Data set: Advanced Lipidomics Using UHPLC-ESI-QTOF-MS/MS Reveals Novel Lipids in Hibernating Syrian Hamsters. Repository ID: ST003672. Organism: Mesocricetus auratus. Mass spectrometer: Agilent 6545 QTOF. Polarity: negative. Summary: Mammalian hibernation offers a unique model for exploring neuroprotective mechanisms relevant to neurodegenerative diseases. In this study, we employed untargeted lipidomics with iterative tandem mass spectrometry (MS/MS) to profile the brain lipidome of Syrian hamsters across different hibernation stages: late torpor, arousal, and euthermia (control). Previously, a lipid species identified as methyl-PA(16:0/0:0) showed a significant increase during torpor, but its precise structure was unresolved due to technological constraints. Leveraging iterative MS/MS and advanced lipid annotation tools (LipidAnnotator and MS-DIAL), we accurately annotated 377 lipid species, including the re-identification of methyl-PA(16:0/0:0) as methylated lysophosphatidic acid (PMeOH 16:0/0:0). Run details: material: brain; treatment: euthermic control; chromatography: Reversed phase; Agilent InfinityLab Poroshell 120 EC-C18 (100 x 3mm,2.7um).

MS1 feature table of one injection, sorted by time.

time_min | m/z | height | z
11.93 | 1114.695 | 2.0e3 | -
11.93 | 751.607 | 1.9e3 | -
11.93 | 792.590 | 1.6e3 | -
11.93 | 1114.889 | 1.5e3 | -
11.93 | 975.675 | 1.3e3 | -
11.93 | 533.386 | 1.0e3 | -
11.93 | 299.257 | 1.0e3 | -
11.93 | 525.330 | 9.0e2 | -
11.94 | 661.540 | 4.1e3 | 1
11.94 | 482.322 | 4.0e3 | -
11.94 | 624.571 | 3.6e3 | -
11.94 | 1117.698 | 3.4e3 | 1
11.94 | 523.367 | 3.1e3 | -
11.94 | 929.648 | 2.1e3 | -
11.94 | 1199.703 | 1.8e3 | -
11.94 | 713.432 | 1.6e3 | -
11.94 | 433.317 | 1.2e3 | -
11.95 | 695.629 | 3.7e3 | 1
11.95 | 930.642 | 2.8e3 | 1
11.95 | 625.561 | 1.7e3 | -
11.95 | 454.397 | 1.5e3 | -
11.95 | 1012.647 | 1.4e3 | -
11.95 | 765.624 | 4.8e3 | 1
11.95 | 682.577 | 4.1e3 | 1
11.95 | 553.498 | 3.8e3 | 1
11.95 | 467.409 | 3.5e3 | -
11.95 | 699.575 | 2.0e3 | -
11.95 | 684.610 | 1.9e3 | -
11.95 | 809.582 | 1.6e3 | -
11.95 | 1191.780 | 1.3e3 | -
11.95 | 752.612 | 1.3e3 | -
11.95 | 611.364 | 9.6e2 | -
11.96 | 1046.670 | 6.0e3 | 1
11.96 | 644.598 | 5.7e3 | 1
11.96 | 1050.704 | 4.9e3 | 1
11.96 | 1084.931 | 4.3e3 | 1
11.96 | 854.589 | 3.9e3 | 1
11.96 | 695.546 | 3.5e3 | 1
11.96 | 1072.685 | 3.1e3 | 1
11.96 | 710.628 | 3.0e3 | 1
11.96 | 990.682 | 2.8e3 | 1
11.96 | 1078.852 | 2.7e3 | 1
11.96 | 1110.948 | 2.2e3 | 1
11.96 | 932.703 | 2.0e3 | -
11.96 | 776.551 | 1.6e3 | -
11.96 | 928.869 | 1.6e3 | -
11.96 | 728.630 | 1.5e3 | -
11.96 | 482.428 | 1.5e3 | -
11.96 | 1582.257 | 1.5e3 | 1
11.96 | 711.435 | 1.4e3 | -
11.96 | 958.717 | 1.4e3 | -
11.96 | 936.591 | 1.3e3 | -
11.96 | 727.568 | 1.2e3 | -
11.96 | 271.226 | 1.2e3 | -
11.96 | 1170.660 | 1.2e3 | -
11.97 | 964.667 | 5.9e3 | 1
11.97 | 986.659 | 4.0e3 | 1
11.97 | 893.671 | 4.0e3 | -
11.97 | 709.561 | 2.6e3 | -
11.97 | 1038.664 | 2.6e3 | -
11.97 | 1056.902 | 2.5e3 | 1
11.97 | 984.740 | 2.3e3 | 1
11.97 | 959.640 | 2.3e3 | -
11.97 | 667.515 | 2.2e3 | 1
11.97 | 1128.673 | 2.2e3 | -
11.97 | 1106.879 | 2.1e3 | 1
11.97 | 1092.866 | 2.0e3 | 1
11.97 | 918.639 | 1.9e3 | -
11.97 | 1628.342 | 1.7e3 | -
11.97 | 1126.850 | 1.7e3 | -
11.97 | 613.361 | 1.7e3 | -
11.97 | 1112.837 | 1.6e3 | -
11.97 | 493.338 | 1.6e3 | -
11.97 | 1140.865 | 1.5e3 | -
11.97 | 918.686 | 1.4e3 | -
11.98 | 453.393 | 3.5e3 | -
11.98 | 981.703 | 3.3e3 | -
11.98 | 681.530 | 3.1e3 | -
11.98 | 920.681 | 2.4e3 | -
11.98 | 824.579 | 2.3e3 | -
11.98 | 1104.869 | 1.7e3 | 1
11.98 | 1131.762 | 1.7e3 | 1
11.98 | 1118.883 | 1.5e3 | -
11.98 | 288.029 | 1.5e3 | -
11.98 | 1138.853 | 1.4e3 | -
11.99 | 880.602 | 5.0e3 | 1
11.99 | 353.341 | 4.7e3 | 1
11.99 | 1052.767 | 4.7e3 | 1
11.99 | 972.646 | 4.5e3 | 1
11.99 | 481.425 | 4.2e3 | -
11.99 | 976.667 | 4.0e3 | 1
11.99 | 673.540 | 2.6e3 | -
11.99 | 495.441 | 2.5e3 | -
11.99 | 1096.932 | 2.2e3 | -
11.99 | 884.618 | 1.7e3 | -
11.99 | 185.154 | 1.7e3 | -
11.99 | 962.608 | 1.6e3 | -
11.99 | 340.329 | 1.5e3 | -
11.99 | 797.562 | 1.4e3 | -
11.99 | 1062.704 | 1.4e3 | -
11.99 | 946.612 | 1.3e3 | -
11.99 | 911.653 | 1.1e3 | -
11.99 | 1120.663 | 1.1e3 | -
12.00 | 1058.671 | 4.7e3 | 1
12.00 | 982.673 | 4.7e3 | 1
12.00 | 805.595 | 4.2e3 | -
12.00 | 1064.675 | 1.8e3 | -
12.00 | 1140.675 | 1.7e3 | -
12.00 | 1039.664 | 1.6e3 | -
12.00 | 223.081 | 1.2e3 | -
12.00 | 910.647 | 1.1e3 | -
12.00 | 888.609 | 5.1e3 | 1
12.00 | 855.655 | 4.2e3 | 1
12.00 | 852.691 | 3.9e3 | 1
12.00 | 983.017 | 2.8e3 | -
12.00 | 970.615 | 2.5e3 | 1
12.00 | 423.297 | 1.6e3 | -
12.01 | 824.615 | 4.0e3 | 1
12.01 | 831.594 | 1.7e3 | -
12.02 | 942.634 | 6.1e3 | 1
12.02 | 898.663 | 4.1e3 | 1
12.02 | 683.593 | 4.0e3 | 1
12.02 | 892.603 | 3.3e3 | 1
12.02 | 630.558 | 2.4e3 | -
12.02 | 893.687 | 2.3e3 | -
12.02 | 1008.692 | 2.1e3 | 1
12.02 | 1094.952 | 2.0e3 | -
12.02 | 734.592 | 1.9e3 | -
12.02 | 1138.694 | 1.8e3 | -
12.02 | 682.532 | 1.5e3 | -
12.02 | 157.122 | 1.2e3 | -
12.03 | 667.550 | 4.5e3 | -
12.03 | 1056.691 | 4.4e3 | 1
12.03 | 974.687 | 2.7e3 | -
12.03 | 1116.712 | 1.8e3 | -
12.03 | 754.656 | 1.6e3 | -
12.03 | 1083.762 | 1.5e3 | 1
12.03 | 909.658 | 1.4e3 | -
12.03 | 907.655 | 1.3e3 | -
12.03 | 948.590 | 1.3e3 | -
12.04 | 621.472 | 5.7e3 | -
12.04 | 866.588 | 2.2e3 | -
12.04 | 482.298 | 2.0e3 | -
12.04 | 656.573 | 1.8e3 | -
12.04 | 794.605 | 1.7e3 | -
12.04 | 205.159 | 1.2e3 | -
12.04 | 468.412 | 1.2e3 | -
12.04 | 388.028 | 1.1e3 | -
12.04 | 974.606 | 9.5e2 | -
12.05 | 885.681 | 5.9e3 | -
12.05 | 337.234 | 3.9e3 | -
12.05 | 687.512 | 3.3e3 | -
12.05 | 727.620 | 3.3e3 | 1
12.05 | 701.603 | 3.0e3 | 1
12.05 | 700.597 | 2.6e3 | -
12.05 | 964.706 | 2.4e3 | 1
12.05 | 821.593 | 2.3e3 | 1
12.05 | 936.675 | 2.0e3 | -
12.05 | 978.751 | 1.6e3 | 1
12.05 | 752.607 | 1.6e3 | -
12.05 | 738.594 | 1.6e3 | -
12.05 | 832.641 | 5.5e3 | 1
12.05 | 668.574 | 4.9e3 | -
12.05 | 796.666 | 4.6e3 | 1
12.05 | 844.606 | 4.5e3 | -
12.05 | 746.591 | 3.8e3 | 1
12.05 | 1036.772 | 3.8e3 | 1
12.05 | 662.608 | 3.3e3 | -
12.05 | 663.513 | 2.8e3 | 1
12.05 | 722.630 | 2.5e3 | 1
12.05 | 938.688 | 2.4e3 | 1
12.05 | 642.559 | 2.1e3 | -
12.05 | 636.593 | 2.1e3 | 1
12.05 | 720.578 | 1.9e3 | -
12.05 | 910.659 | 1.8e3 | -
12.05 | 664.622 | 1.5e3 | -
12.05 | 725.602 | 1.5e3 | -
12.05 | 674.582 | 1.4e3 | -
12.05 | 693.562 | 1.4e3 | -
12.05 | 998.743 | 1.3e3 | -
12.05 | 359.030 | 1.2e3 | -
12.05 | 752.570 | 1.1e3 | -
12.05 | 483.312 | 1.1e3 | -
12.05 | 555.347 | 1.0e3 | -
12.05 | 529.274 | 9.7e2 | -
12.06 | 1037.711 | 5.2e3 | -
12.06 | 593.019 | 4.9e3 | -
12.06 | 365.266 | 4.6e3 | 1
12.06 | 287.993 | 3.4e3 | -
12.06 | 579.517 | 3.2e3 | -
12.06 | 382.376 | 2.8e3 | -
12.06 | 1119.714 | 2.6e3 | 1
12.06 | 675.022 | 2.2e3 | -
12.06 | 699.585 | 2.1e3 | -
12.06 | 441.032 | 1.9e3 | -
12.06 | 457.276 | 1.8e3 | -
12.06 | 799.012 | 1.7e3 | -
12.06 | 551.026 | 1.6e3 | -
12.06 | 1024.758 | 1.6e3 | 1
12.06 | 593.550 | 1.6e3 | -
